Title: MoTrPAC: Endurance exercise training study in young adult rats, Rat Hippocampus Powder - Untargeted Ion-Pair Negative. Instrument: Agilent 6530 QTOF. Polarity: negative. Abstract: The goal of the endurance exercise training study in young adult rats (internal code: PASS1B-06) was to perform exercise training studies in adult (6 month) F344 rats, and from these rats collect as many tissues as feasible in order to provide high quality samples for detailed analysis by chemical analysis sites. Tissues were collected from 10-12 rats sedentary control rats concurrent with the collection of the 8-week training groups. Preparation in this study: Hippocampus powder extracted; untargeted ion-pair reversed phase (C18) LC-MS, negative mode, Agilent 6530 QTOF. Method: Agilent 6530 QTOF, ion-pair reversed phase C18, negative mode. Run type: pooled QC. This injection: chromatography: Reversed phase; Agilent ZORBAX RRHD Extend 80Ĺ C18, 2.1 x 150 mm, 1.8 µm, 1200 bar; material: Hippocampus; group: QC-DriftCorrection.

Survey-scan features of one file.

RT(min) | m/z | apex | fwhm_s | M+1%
5.97 | 292.923 | 3.3e4 | 5 | -
5.97 | 176.936 | 2.6e4 | 5 | -
5.97 | 390.900 | 2.4e4 | 5 | -
5.97 | 78.960 | 1.5e4 | 5 | -
5.97 | 488.877 | 1.3e4 | 5 | -
5.97 | 586.854 | 7.1e3 | 5 | -
6.00 | 624.801 | 7.6e3 | 10 | -
6.02 | 526.824 | 7.8e3 | 10 | -
6.02 | 412.882 | 7.0e3 | 8 | -
6.04 | 744.760 | 7.8e3 | 8 | -
6.07 | 134.895 | 2.2e4 | 17 | -
6.07 | 532.841 | 6.1e3 | 10 | -
6.22 | 955.972 | 1.0e4 | 22 | -
6.22 | 639.011 | 9.0e3 | 14 | -
6.24 | 136.892 | 7.7e3 | 17 | -
6.25 | 519.052 | 3.9e4 | 10 | 15
6.27 | 801.064 | 1.1e4 | 10 | 21
6.27 | 541.034 | 6.0e3 | 11 | 16
6.29 | 259.023 | 9.9e3 | 13 | 8
6.45 | 1010.027 | 8.0e3 | 14 | -
6.57 | 89.025 | 6.9e3 | 12 | -
6.70 | 431.036 | 1.4e4 | 7 | 12
6.70 | 625.032 | 7.5e3 | 8 | -
6.72 | 171.007 | 3.8e4 | 9 | 5
6.72 | 365.003 | 2.0e4 | 9 | -
6.72 | 558.999 | 8.3e3 | 9 | 13
6.72 | 462.979 | 7.2e3 | 8 | 17
6.74 | 343.021 | 7.3e4 | 8 | 8
6.74 | 537.016 | 3.8e4 | 7 | 13
6.74 | 709.030 | 1.6e4 | 7 | -
6.74 | 903.026 | 1.3e4 | 7 | 18
6.74 | 731.012 | 1.2e4 | 7 | 15
6.74 | 515.035 | 6.9e3 | 7 | -
6.75 | 472.063 | 7.4e3 | 7 | 25
6.75 | 828.989 | 6.3e3 | 7 | -
6.87 | 964.054 | 2.5e4 | 7 | 38
6.87 | 958.039 | 2.1e4 | 7 | 40
6.87 | 651.006 | 2.1e4 | 5 | -
6.87 | 1136.040 | 1.1e4 | 7 | -
6.87 | 1062.015 | 6.1e3 | 5 | -
6.87 | 981.020 | 5.8e3 | 10 | 47
6.89 | 306.028 | 7.0e5 | 5 | 14
6.89 | 613.063 | 3.4e5 | 5 | 27
6.89 | 635.041 | 2.4e5 | 7 | 28
6.89 | 272.046 | 1.3e4 | 5 | -
6.89 | 976.008 | 1.1e4 | 5 | 42
6.89 | 670.970 | 6.2e3 | 5 | -
6.90 | 473.027 | 1.3e4 | 5 | 25
6.90 | 668.973 | 9.7e3 | 5 | -
6.90 | 942.074 | 7.5e3 | 5 | 42
6.92 | 425.967 | 7.8e3 | 5 | -
6.92 | 979.860 | 7.7e3 | 5 | -
6.97 | 418.070 | 1.4e4 | 4 | 18
6.97 | 574.026 | 7.0e3 | 6 | 18
6.97 | 426.036 | 6.8e3 | 5 | -
6.97 | 686.018 | 5.9e3 | 7 | -
6.99 | 536.097 | 1.2e4 | 6 | 19
6.99 | 462.034 | 6.0e3 | 8 | 20
7.15 | 796.077 | 1.3e4 | 8 | 31
7.17 | 774.095 | 5.9e4 | 7 | 28
7.17 | 892.121 | 1.4e4 | 8 | 36
7.17 | 834.115 | 1.0e4 | 9 | 29
7.17 | 969.185 | 6.7e3 | 9 | 37
7.18 | 1004.649 | 1.5e4 | 8 | 84
7.20 | 662.103 | 4.5e5 | 8 | 26
7.20 | 540.054 | 2.5e5 | 8 | 19
7.20 | 993.657 | 7.1e4 | 6 | 79
7.20 | 662.604 | 1.2e4 | 7 | -
7.20 | 562.036 | 9.5e3 | 11 | 23
7.20 | 932.633 | 6.2e3 | 6 | 84
7.20 | 720.052 | 5.9e3 | 7 | 30
7.22 | 760.078 | 5.3e4 | 9 | 28
7.22 | 684.084 | 2.3e4 | 11 | 28
7.22 | 762.028 | 9.4e3 | 9 | 41
7.23 | 744.105 | 2.8e4 | 10 | 35
7.23 | 782.061 | 6.9e3 | 11 | -
7.25 | 644.039 | 8.2e3 | 11 | 21
7.27 | 725.097 | 1.2e4 | 11 | 26
7.28 | 985.152 | 2.9e4 | 6 | 41
7.28 | 922.131 | 1.2e4 | 7 | 35
7.28 | 747.080 | 6.1e3 | 9 | 26
7.30 | 1007.135 | 1.3e4 | 6 | 40
7.33 | 146.966 | 1.3e4 | 13 | -
7.33 | 582.073 | 8.1e3 | 7 | 21
7.33 | 322.045 | 7.6e3 | 11 | 13
7.33 | 645.096 | 5.9e3 | 9 | 28
7.48 | 980.017 | 1.4e5 | 4 | 23
7.48 | 982.991 | 4.8e4 | 4 | 21
7.48 | 1024.006 | 2.6e4 | 4 | 22
7.48 | 1051.947 | 1.7e4 | 4 | 31
7.48 | 1008.010 | 1.2e4 | 4 | 17
7.48 | 1037.932 | 1.0e4 | 4 | 36
7.48 | 955.971 | 9.2e3 | 4 | 25
7.65 | 130.944 | 6.8e3 | 11 | -
7.68 | 400.080 | 8.2e3 | 6 | 25
7.70 | 378.098 | 2.7e4 | 7 | 16
7.72 | 638.128 | 1.3e4 | 7 | 27
7.73 | 259.023 | 8.4e3 | 9 | -
7.77 | 519.052 | 9.6e3 | 7 | 21
7.78 | 429.021 | 7.1e3 | 8 | 22
7.78 | 451.003 | 6.2e3 | 7 | -
7.87 | 493.027 | 3.4e4 | 7 | 19
7.87 | 583.058 | 2.3e4 | 6 | 23
7.87 | 515.009 | 1.1e4 | 7 | 21
7.87 | 422.954 | 6.1e3 | 6 | -
7.87 | 605.040 | 6.1e3 | 8 | 21
7.88 | 647.065 | 1.3e5 | 6 | 22
7.88 | 323.029 | 3.8e4 | 7 | -
7.88 | 971.100 | 1.5e4 | 5 | 34
7.88 | 345.010 | 1.0e4 | 6 | -
7.88 | 839.044 | 8.5e3 | 6 | 30
7.88 | 861.026 | 6.3e3 | 6 | 26
7.90 | 669.047 | 2.2e4 | 6 | 20
7.90 | 993.082 | 1.3e4 | 5 | 34
7.90 | 1015.063 | 7.4e3 | 5 | 42
7.92 | 408.006 | 1.5e4 | 6 | 16
7.97 | 708.018 | 5.9e3 | 4 | -
7.98 | 686.038 | 3.2e4 | 6 | 25
7.98 | 671.028 | 2.9e4 | 6 | 25
8.00 | 979.947 | 1.1e4 | 6 | 26
8.02 | 695.038 | 4.3e4 | 5 | 27
8.02 | 347.016 | 4.3e4 | 5 | 12
8.02 | 732.028 | 1.8e4 | 5 | 31
8.02 | 1117.040 | 1.6e4 | 5 | -
8.02 | 1080.050 | 1.4e4 | 5 | -
8.02 | 1102.030 | 6.9e3 | 5 | -
8.03 | 710.048 | 1.5e5 | 4 | 28
8.03 | 1073.079 | 5.1e4 | 4 | 39
8.03 | 1095.059 | 3.3e4 | 5 | -
8.03 | 1058.069 | 1.9e4 | 5 | 44
8.03 | 1089.092 | 1.6e4 | 4 | -
8.03 | 982.922 | 1.1e4 | 6 | 31
8.03 | 832.009 | 6.8e3 | 7 | -
8.08 | 447.028 | 1.0e4 | 6 | -
8.08 | 832.068 | 9.2e3 | 5 | 33
8.10 | 982.991 | 2.3e4 | 24 | 29
8.13 | 146.966 | 1.2e4 | 19 | -
8.37 | 61.989 | 9.8e3 | 13 | -
8.48 | 709.118 | 6.9e3 | 15 | -
8.48 | 504.046 | 6.1e3 | 12 | -
8.50 | 444.031 | 1.1e4 | 11 | 19
8.50 | 717.106 | 7.6e3 | 11 | -
8.50 | 1073.657 | 6.1e3 | 10 | -
8.52 | 1062.165 | 1.6e5 | 10 | -
8.52 | 409.052 | 1.8e4 | 10 | 16
8.52 | 791.088 | 6.6e3 | 11 | 30
8.53 | 693.120 | 2.4e6 | 8 | 25
8.53 | 1040.184 | 9.1e5 | 7 | 41
8.53 | 346.057 | 5.1e5 | 9 | 12
8.53 | 565.167 | 3.9e4 | 7 | 23
8.53 | 445.981 | 2.7e4 | 8 | -
8.53 | 708.139 | 1.3e4 | 7 | -
8.53 | 59.960 | 8.0e3 | 6 | -
8.55 | 1055.201 | 8.4e3 | 7 | -
8.57 | 1063.167 | 6.2e4 | 10 | 29
8.57 | 428.059 | 3.9e4 | 13 | 16
8.57 | 1062.666 | 9.3e3 | 10 | -
8.58 | 715.101 | 1.0e5 | 11 | 26
8.58 | 737.083 | 9.9e3 | 12 | 25
8.58 | 1073.157 | 8.4e3 | 10 | 39
8.58 | 731.077 | 6.8e3 | 12 | 25
8.60 | 1084.146 | 4.5e4 | 12 | 39
8.60 | 431.034 | 3.3e4 | 15 | -
8.60 | 1078.137 | 1.5e4 | 11 | 42
8.60 | 450.041 | 7.3e3 | 16 | 18
8.60 | 813.074 | 6.3e3 | 12 | 37
8.62 | 1100.118 | 6.8e3 | 9 | 50
8.63 | 800.078 | 1.1e4 | 9 | 28
8.63 | 546.064 | 7.9e3 | 6 | 16
8.63 | 510.062 | 7.3e3 | 17 | -
8.63 | 1169.121 | 6.1e3 | 8 | 44
8.68 | 61.989 | 6.9e3 | 27 | -
8.70 | 982.991 | 3.4e4 | 7 | 21
8.70 | 980.016 | 2.3e4 | 8 | -
8.76 | 506.156 | 9.0e3 | 6 | 22
8.80 | 146.966 | 1.0e4 | 24 | -
8.96 | 506.157 | 6.8e3 | 8 | -
9.01 | 940.197 | 6.9e3 | 6 | 41
9.01 | 980.188 | 6.8e3 | 14 | -
9.03 | 958.207 | 1.7e4 | 12 | 41
9.03 | 635.127 | 1.3e4 | 10 | -
9.05 | 611.146 | 1.4e6 | 9 | 27
9.05 | 711.070 | 6.3e3 | 10 | 41
9.10 | 633.127 | 8.8e4 | 11 | 29
9.10 | 655.109 | 1.5e4 | 12 | 31
9.10 | 649.097 | 8.5e3 | 12 | -
9.11 | 554.124 | 7.0e3 | 6 | 36
9.15 | 485.102 | 1.7e4 | 7 | 25
9.18 | 146.966 | 7.6e3 | 12 | -
9.21 | 822.180 | 9.4e3 | 8 | 43
9.21 | 1038.022 | 6.3e3 | 7 | 29
9.23 | 982.991 | 6.1e4 | 5 | 20
9.23 | 980.016 | 4.1e4 | 5 | 21
9.23 | 536.069 | 1.1e4 | 7 | 22
9.25 | 632.100 | 9.9e3 | 5 | -
9.25 | 421.064 | 6.6e3 | 5 | 25
9.25 | 654.082 | 6.1e3 | 5 | -
9.25 | 843.136 | 5.9e3 | 5 | -
9.26 | 1057.194 | 6.6e3 | 4 | -
9.28 | 613.141 | 1.6e5 | 6 | 24
